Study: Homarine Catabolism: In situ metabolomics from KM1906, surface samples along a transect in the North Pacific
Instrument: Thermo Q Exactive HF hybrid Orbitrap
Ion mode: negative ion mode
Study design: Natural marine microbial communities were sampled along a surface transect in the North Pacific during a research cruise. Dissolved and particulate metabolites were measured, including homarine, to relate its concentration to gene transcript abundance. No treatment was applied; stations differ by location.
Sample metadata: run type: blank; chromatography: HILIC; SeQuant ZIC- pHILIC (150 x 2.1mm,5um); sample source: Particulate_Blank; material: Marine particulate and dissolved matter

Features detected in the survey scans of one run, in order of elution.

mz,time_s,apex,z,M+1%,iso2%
134.035,497,1.2e5,-,-,-
163.062,497,8.5e4,-,-,-
114.019,497,7.1e4,-,-,-
107.043,497,7.1e4,-,-,-
135.035,497,5.7e4,-,-,-
167.836,498,1.3e5,-,-,-
471.943,498,1.0e5,-,-,-
366.887,499,1.1e5,-,-,-
168.836,499,2.9e5,-,-,-
289.909,499,1.8e5,-,-,-
206.163,499,6.0e4,-,-,-
76.958,499,5.8e4,-,-,-
117.018,500,6.0e4,-,-,-
87.008,500,5.6e4,-,-,-
95.028,501,6.2e4,-,-,-
171.831,502,1.0e5,-,-,-
107.024,502,6.0e4,-,-,-
154.923,502,5.7e4,-,-,-
170.996,502,4.7e4,-,-,-
74.961,503,1.1e5,-,-,-
128.034,503,1.0e5,-,-,-
96.008,503,7.0e4,-,-,-
287.912,504,2.8e5,-,-,-
210.938,504,1.1e5,-,-,-
212.936,504,7.7e4,-,-,-
124.121,505,2.1e5,-,-,-
169.833,505,1.6e5,-,-,-
212.132,505,8.9e4,-,-,-
152.926,506,8.1e4,-,-,-
72.992,506,7.1e4,-,-,-
136.012,507,1.6e5,-,-,-
328.169,507,1.2e5,-,-,-
306.931,507,7.8e4,-,-,-
348.870,507,5.7e4,-,-,-
150.886,507,4.8e4,-,-,-
95.983,507,4.3e4,-,-,-
152.042,507,3.9e4,-,-,-
130.956,508,2.4e5,-,-,-
61.036,508,6.0e4,-,-,-
191.013,508,5.5e4,-,-,-
184.045,509,8.1e4,-,-,-
304.934,509,5.5e4,-,-,-
199.007,509,5.2e4,-,-,-
290.906,509,8.9e4,-,-,-
128.900,509,5.9e4,-,-,-
189.016,510,1.5e5,-,-,-
268.902,510,1.4e5,-,-,-
214.081,511,3.0e5,-,-,-
172.830,511,2.3e5,-,-,-
212.928,511,2.1e5,-,-,-
61.001,511,1.4e5,-,-,-
212.239,512,1.3e5,-,-,-
92.024,513,1.5e5,-,-,-
65.013,513,1.5e5,-,-,-
163.062,513,1.4e5,-,-,-
136.051,513,1.4e5,-,-,-
122.035,513,1.1e5,-,-,-
82.040,513,1.0e5,-,-,-
130.040,513,9.6e4,-,-,-
107.024,513,8.8e4,-,-,-
110.035,513,8.7e4,-,-,-
159.066,513,8.2e4,-,-,-
168.916,513,6.0e4,-,-,-
147.067,513,4.6e4,-,-,-
112.985,513,4.4e4,-,-,-
210.938,514,1.2e5,-,-,-
132.953,514,1.1e5,-,-,-
378.966,514,7.9e4,-,-,-
132.056,515,2.8e5,-,-,-
123.055,515,1.1e5,-,-,-
227.026,515,9.9e4,-,-,-
105.045,515,8.9e4,-,-,-
94.931,515,5.8e4,-,-,-
81.045,515,5.6e4,-,-,-
270.898,516,8.1e4,-,-,-
363.974,516,7.5e4,-,-,-
330.166,516,5.4e4,-,-,-
234.898,517,9.6e4,-,-,-
187.061,517,7.2e4,-,-,-
365.971,517,7.1e4,-,-,-
170.937,517,6.1e4,-,-,-
331.047,517,5.4e4,-,-,-
178.054,517,5.0e4,-,-,-
164.839,518,8.8e4,-,-,-
154.923,518,6.8e4,-,-,-
101.023,518,6.6e4,-,-,-
63.961,518,4.1e4,-,-,-
152.883,519,7.1e4,-,-,-
231.904,519,2.5e5,-,-,-
173.081,519,1.4e5,-,-,-
268.878,520,1.8e5,-,-,-
266.881,520,1.8e5,-,-,-
333.045,520,5.4e4,-,-,-
188.903,521,1.1e5,-,-,-
138.019,521,7.6e4,-,-,-
270.875,521,7.0e4,-,-,-
183.930,521,5.2e4,-,-,-
130.809,521,4.8e4,-,-,-
61.017,523,2.4e5,-,-,-
224.812,523,1.5e5,-,-,-
210.938,523,1.2e5,-,-,-
326.848,523,5.6e4,-,-,-
137.891,524,1.4e5,-,-,-
222.815,524,9.0e4,-,-,-
128.998,524,8.6e4,-,-,-
328.845,524,6.6e4,-,-,-
123.998,524,5.0e4,-,-,-
182.929,525,3.0e5,-,-,-
184.927,526,1.7e5,-,-,-
226.809,526,1.3e5,-,-,-
233.901,526,9.7e4,-,-,-
188.092,526,8.8e4,-,-,-
212.936,526,4.9e4,-,-,-
76.958,526,4.1e4,-,-,-
337.899,527,1.2e5,-,-,-
227.028,527,7.7e4,-,-,-
228.806,527,5.5e4,-,-,-
132.867,528,2.9e5,-,-,-
390.886,528,1.2e5,-,-,-
87.008,528,6.7e4,-,-,-
290.871,529,8.1e4,-,-,-
112.998,529,7.0e4,-,-,-
346.872,529,6.1e4,-,-,-
235.121,529,5.5e4,-,-,-
246.807,529,5.1e4,-,-,-
338.895,530,1.1e5,-,-,-
165.019,530,6.2e4,-,-,-
170.937,530,5.3e4,-,-,-
188.847,530,1.1e5,-,-,-
142.972,530,5.2e4,-,-,-
97.972,530,4.5e4,-,-,-
190.845,531,6.4e4,-,-,-
433.896,531,4.6e4,-,-,-
396.865,532,8.3e4,-,-,-
212.132,532,7.1e4,-,-,-
242.104,532,6.8e4,-,-,-
117.018,532,6.6e4,-,-,-
134.035,533,1.4e5,-,-,-
68.013,533,1.2e5,-,-,-
82.029,533,1.1e5,-,-,-
281.249,533,5.6e4,-,-,-
154.086,533,5.3e4,-,-,-
227.057,533,4.9e4,-,-,-
134.864,534,2.3e5,-,-,-
171.066,534,2.1e5,-,-,-
315.905,534,1.3e5,-,-,-
136.880,534,1.0e5,-,-,-
148.112,534,8.8e4,-,-,-
245.044,534,7.6e4,-,-,-
392.883,534,6.9e4,-,-,-
168.916,534,6.2e4,-,-,-
130.995,534,5.4e4,-,-,-
132.056,535,3.1e5,-,-,-
145.051,535,2.3e5,-,-,-
157.051,535,1.9e5,-,-,-
132.899,535,1.7e5,-,-,-
92.024,535,1.5e5,-,-,-
120.056,535,1.3e5,-,-,-
159.066,535,1.3e5,-,-,-
118.040,535,1.2e5,-,-,-
133.051,535,1.1e5,-,-,-
227.022,535,9.6e4,-,-,-
163.062,535,9.3e4,-,-,-
147.067,535,9.0e4,-,-,-
105.045,535,8.7e4,-,-,-
82.040,535,8.6e4,-,-,-
150.066,535,7.4e4,-,-,-
125.035,535,6.9e4,-,-,-
96.008,535,6.2e4,-,-,-
110.933,535,6.0e4,-,-,-
93.008,535,5.8e4,-,-,-
178.054,535,5.6e4,-,-,-
63.961,535,4.6e4,-,-,-
379.910,535,4.3e4,-,-,-
414.876,536,6.1e4,-,-,-
61.017,537,2.5e5,-,-,-
247.061,537,7.2e4,-,-,-
132.983,537,5.4e4,-,-,-
130.809,537,5.3e4,-,-,-
391.886,537,4.2e4,-,-,-
91.029,538,1.8e5,-,-,-
127.075,539,8.7e4,-,-,-
336.328,539,6.5e4,-,-,-
440.873,540,1.6e5,-,-,-
206.845,540,6.2e4,-,-,-
250.049,540,8.1e4,-,-,-
150.886,540,6.9e4,-,-,-
123.949,540,4.8e4,-,-,-
335.902,541,1.5e5,-,-,-
439.876,541,1.1e5,-,-,-
169.098,541,5.6e4,-,-,-
171.831,541,4.5e4,-,-,-
434.893,542,1.5e5,1,46,-
93.960,542,8.6e4,-,-,-
117.018,542,4.7e4,-,-,-
248.053,543,2.6e5,-,-,-
116.933,543,5.0e4,-,-,-
247.061,543,4.4e4,-,-,-
178.054,544,5.8e4,-,-,-
114.019,544,5.3e4,-,-,-
138.889,544,4.4e4,-,-,-
380.906,545,9.7e4,-,-,-
518.850,545,5.5e4,-,-,-
260.918,546,1.1e5,-,-,-
257.925,547,2.6e5,-,-,-
334.913,547,9.4e4,-,-,-
74.939,547,9.0e4,-,-,-
131.035,547,6.7e4,-,-,-
259.936,547,5.2e4,-,-,-
209.939,547,4.9e4,-,-,-
199.954,547,4.8e4,-,-,-
348.870,547,4.1e4,-,-,-
115.075,548,1.6e5,-,-,-
217.020,548,6.8e4,-,-,-
251.945,548,5.4e4,-,-,-
300.979,548,4.7e4,-,-,-
262.784,548,4.1e4,-,-,-
257.939,549,1.8e5,-,-,-
333.916,549,1.7e5,-,-,-
196.065,549,1.5e5,-,-,-
136.862,549,9.4e4,-,-,-
121.099,549,9.2e4,-,-,-
193.979,549,8.7e4,-,-,-
277.931,549,8.0e4,-,-,-
215.022,549,7.8e4,-,-,-
88.003,549,4.2e4,-,-,-
170.937,549,4.1e4,-,-,-
252.942,550,1.7e5,-,-,-
204.825,550,6.6e4,-,-,-
148.863,551,2.4e5,-,-,-
128.900,551,2.1e5,-,-,-
114.919,551,2.1e5,-,-,-
259.921,551,1.7e5,-,-,-
167.057,551,2.9e5,-,-,-
142.972,551,1.1e5,-,-,-
87.971,551,9.4e4,-,-,-
254.939,551,9.0e4,-,-,-
108.901,551,6.5e4,-,-,-
202.828,551,4.7e4,-,-,-
197.973,551,3.6e4,-,-,-
96.921,552,2.1e5,-,-,-
140.975,552,1.1e5,-,-,-
197.958,552,1.0e5,-,-,-
130.809,552,6.2e4,-,-,-
278.929,552,5.0e4,-,-,-
195.976,553,8.2e4,-,-,-
260.981,553,5.3e4,-,-,-
150.860,553,4.3e4,-,-,-
145.051,554,3.0e5,-,-,-
94.956,554,2.2e5,-,-,-
131.035,554,1.7e5,-,-,-
134.035,554,1.6e5,-,-,-
148.051,554,1.5e5,-,-,-
110.035,554,1.3e5,-,-,-
275.935,554,1.2e5,-,-,-
163.062,554,1.1e5,-,-,-
122.035,554,1.0e5,-,-,-
107.024,554,9.0e4,-,-,-
93.008,554,8.7e4,-,-,-
175.062,554,7.0e4,-,-,-
124.051,554,6.7e4,-,-,-
126.903,555,2.7e5,-,-,-
234.931,555,8.0e4,-,-,-
316.902,555,6.5e4,-,-,-
227.022,555,6.5e4,-,-,-
120.056,556,1.8e5,-,-,-
130.040,556,1.4e5,-,-,-
157.051,556,1.4e5,-,-,-
105.045,556,1.1e5,-,-,-
147.067,556,7.0e4,-,-,-
190.845,556,5.0e4,-,-,-
227.202,556,4.6e4,-,-,-
162.067,556,4.4e4,-,-,-
224.812,557,1.8e5,-,-,-
226.809,557,1.7e5,-,-,-
222.815,557,1.2e5,-,-,-
228.806,557,1.1e5,-,-,-
186.850,557,7.9e4,-,-,-
152.926,557,7.0e4,-,-,-
242.103,557,6.8e4,-,-,-
208.843,557,5.4e4,-,-,-
290.871,557,5.1e4,-,-,-
182.929,558,2.1e5,-,-,-
268.878,558,2.0e5,-,-,-
231.904,558,1.9e5,-,-,-
266.881,558,1.8e5,-,-,-
108.936,558,1.6e5,-,-,-
184.927,558,1.3e5,-,-,-
190.900,558,1.2e5,-,-,-
188.879,558,6.4e4,-,-,-
168.916,558,5.3e4,-,-,-
170.937,558,4.9e4,-,-,-
172.829,559,2.3e5,-,-,-
210.938,559,1.1e5,-,-,-
162.842,559,8.0e4,-,-,-
170.913,559,5.7e4,-,-,-
174.828,560,1.1e5,-,-,-
169.833,560,1.1e5,-,-,-
150.950,560,6.5e4,-,-,-
154.087,560,5.9e4,-,-,-
152.947,560,4.2e4,-,-,-
270.898,561,7.0e4,-,-,-
346.871,561,4.7e4,-,-,-
115.075,561,2.3e5,-,-,-
117.018,561,5.0e4,-,-,-
161.045,561,4.8e4,-,-,-
212.235,562,2.1e5,-,-,-
85.028,562,1.6e5,-,-,-
94.931,562,1.0e5,-,-,-
63.961,562,5.2e4,-,-,-
61.017,563,3.1e5,-,-,-
61.000,563,1.8e5,-,-,-
129.091,563,1.7e5,-,-,-
61.998,563,1.7e5,-,-,-
212.240,564,1.6e5,-,-,-
227.018,565,1.0e5,-,-,-
281.249,565,7.7e4,-,-,-
71.013,565,6.5e4,-,-,-
203.092,565,6.0e4,-,-,-
212.017,566,9.2e4,-,-,-
199.007,566,8.7e4,-,-,-
87.008,566,8.5e4,-,-,-
268.072,566,6.5e4,-,-,-
123.989,566,4.7e4,-,-,-
134.035,567,1.8e5,-,-,-
65.997,567,1.5e5,-,-,-
137.035,567,6.8e4,-,-,-
72.992,567,6.7e4,-,-,-
93.033,568,2.7e5,-,-,-
123.901,568,1.4e5,-,-,-
123.055,568,1.3e5,-,-,-
81.045,568,1.1e5,-,-,-
339.904,568,6.4e4,-,-,-
161.045,568,6.0e4,-,-,-
128.034,568,5.9e4,-,-,-
227.202,568,5.8e4,-,-,-
212.876,569,1.2e5,-,-,-
227.057,569,1.0e5,-,-,-
239.140,570,8.3e4,-,-,-
170.996,570,7.2e4,-,-,-
109.941,570,4.4e4,-,-,-
101.060,571,1.9e5,-,-,-
84.008,571,9.7e4,-,-,-
114.019,571,8.0e4,-,-,-
134.972,571,5.5e4,-,-,-
312.899,571,4.6e4,-,-,-
87.044,572,2.8e5,-,-,-
65.013,572,1.8e5,-,-,-
211.278,572,1.2e5,-,-,-
100.039,572,5.1e4,-,-,-
238.949,572,4.5e4,-,-,-
112.985,572,8.7e4,-,-,-
146.024,572,6.7e4,-,-,-
145.051,573,2.9e5,-,-,-
91.029,573,2.8e5,-,-,-
82.040,573,1.6e5,-,-,-
163.062,573,1.4e5,-,-,-
95.024,573,1.2e5,-,-,-
131.035,573,1.1e5,-,-,-
186.078,573,1.0e5,-,-,-
227.014,573,9.2e4,-,-,-
122.035,573,8.5e4,-,-,-
147.067,573,7.9e4,-,-,-
138.066,573,7.7e4,-,-,-
174.940,573,5.7e4,-,-,-
194.939,573,5.7e4,-,-,-
95.028,574,7.0e4,-,-,-
115.003,574,7.0e4,-,-,-
350.861,575,8.7e4,-,-,-
339.200,575,7.0e4,-,-,-
294.889,575,6.3e4,-,-,-
95.029,575,5.4e4,-,-,-
135.035,576,5.7e4,-,-,-
180.958,577,1.0e5,-,-,-
168.049,577,8.4e4,-,-,-
61.036,577,7.8e4,-,-,-
71.013,577,7.3e4,-,-,-
175.061,577,6.9e4,-,-,-
95.984,578,6.5e4,-,-,-
471.943,579,1.4e5,-,-,-
283.630,579,4.9e4,-,-,-
102.055,580,1.5e5,-,-,-
242.176,580,7.1e4,-,-,-
117.018,580,7.1e4,-,-,-
61.037,580,6.4e4,-,-,-
211.062,580,5.7e4,-,-,-
133.051,581,9.2e4,-,-,-
154.086,581,6.0e4,-,-,-
80.011,582,9.7e4,-,-,-
129.055,582,8.5e4,-,-,-
99.925,582,7.1e4,-,-,-
112.998,582,6.6e4,-,-,-
93.017,582,5.3e4,-,-,-
115.075,583,2.9e5,-,-,-
235.953,583,2.5e5,-,-,-
80.916,583,1.9e5,-,-,-
206.163,583,6.0e4,-,-,-
87.008,583,5.5e4,-,-,-
227.202,583,7.1e4,-,-,-
313.931,584,1.6e5,-,-,-
